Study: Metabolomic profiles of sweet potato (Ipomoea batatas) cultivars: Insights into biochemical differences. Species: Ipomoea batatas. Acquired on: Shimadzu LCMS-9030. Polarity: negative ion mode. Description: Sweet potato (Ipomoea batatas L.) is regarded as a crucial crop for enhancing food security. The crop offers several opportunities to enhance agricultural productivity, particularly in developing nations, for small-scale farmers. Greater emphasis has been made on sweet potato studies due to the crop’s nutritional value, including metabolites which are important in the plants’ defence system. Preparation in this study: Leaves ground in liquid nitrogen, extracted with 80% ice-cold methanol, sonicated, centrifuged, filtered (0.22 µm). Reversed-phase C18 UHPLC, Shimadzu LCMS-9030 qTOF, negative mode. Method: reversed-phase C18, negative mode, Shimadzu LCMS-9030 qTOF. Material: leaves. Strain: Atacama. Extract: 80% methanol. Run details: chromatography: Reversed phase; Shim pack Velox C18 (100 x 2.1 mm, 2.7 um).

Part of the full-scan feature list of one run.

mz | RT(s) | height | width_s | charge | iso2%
949.2314 | 219 | 1.0e3 | 4 | - | -
674.1315 | 219 | 9.9e2 | 6 | - | -
957.2339 | 219 | 9.8e2 | 8 | - | -
644.0479 | 220 | 3.4e3 | 4 | - | -
920.2628 | 220 | 1.3e3 | 3 | - | -
635.1118 | 220 | 1.1e3 | 5 | - | -
875.2203 | 220 | 2.8e3 | 5 | - | -
727.1175 | 220 | 2.1e3 | 5 | 1 | -
483.1149 | 220 | 1.2e3 | 4 | - | -
761.1883 | 220 | 1.1e3 | 2 | - | -
922.2172 | 220 | 1.1e3 | 5 | - | -
532.5459 | 220 | 1.1e3 | 4 | - | -
577.1572 | 220 | 2.9e3 | 7 | - | -
557.0620 | 220 | 1.4e3 | 3 | - | -
531.7829 | 220 | 1.3e3 | 2 | - | -
722.1669 | 220 | 1.2e3 | 10 | - | -
522.1116 | 220 | 1.1e3 | 3 | - | -
759.2538 | 220 | 2.0e3 | 3 | 1 | -
817.1852 | 220 | 1.3e3 | 2 | - | -
834.1696 | 220 | 9.9e2 | 4 | - | -
543.0460 | 220 | 4.5e3 | 7 | - | -
743.1798 | 220 | 1.7e3 | 3 | 1 | -
968.2419 | 220 | 1.6e3 | 5 | - | -
473.1305 | 220 | 1.5e3 | 4 | - | -
411.1335 | 220 | 1.5e3 | 5 | - | -
698.1312 | 220 | 1.4e3 | 5 | - | -
807.1714 | 220 | 1.3e3 | 1 | - | -
997.2287 | 220 | 1.1e3 | 1 | - | -
488.0976 | 220 | 1.1e3 | 6 | - | -
507.1133 | 220 | 1.0e3 | 2 | - | -
803.1984 | 220 | 9.8e2 | 3 | - | -
407.0549 | 221 | 1.7e3 | 4 | - | -
601.1411 | 221 | 1.7e3 | 4 | - | -
727.1778 | 221 | 1.5e3 | 4 | - | -
604.1673 | 221 | 1.3e3 | 4 | - | -
633.1404 | 221 | 1.2e3 | 3 | - | -
850.1980 | 221 | 9.8e2 | 10 | - | -
206.0823 | 221 | 3.9e3 | 4 | - | -
965.2587 | 221 | 3.5e3 | 6 | 1 | -
903.2119 | 221 | 2.5e3 | 4 | 1 | 35
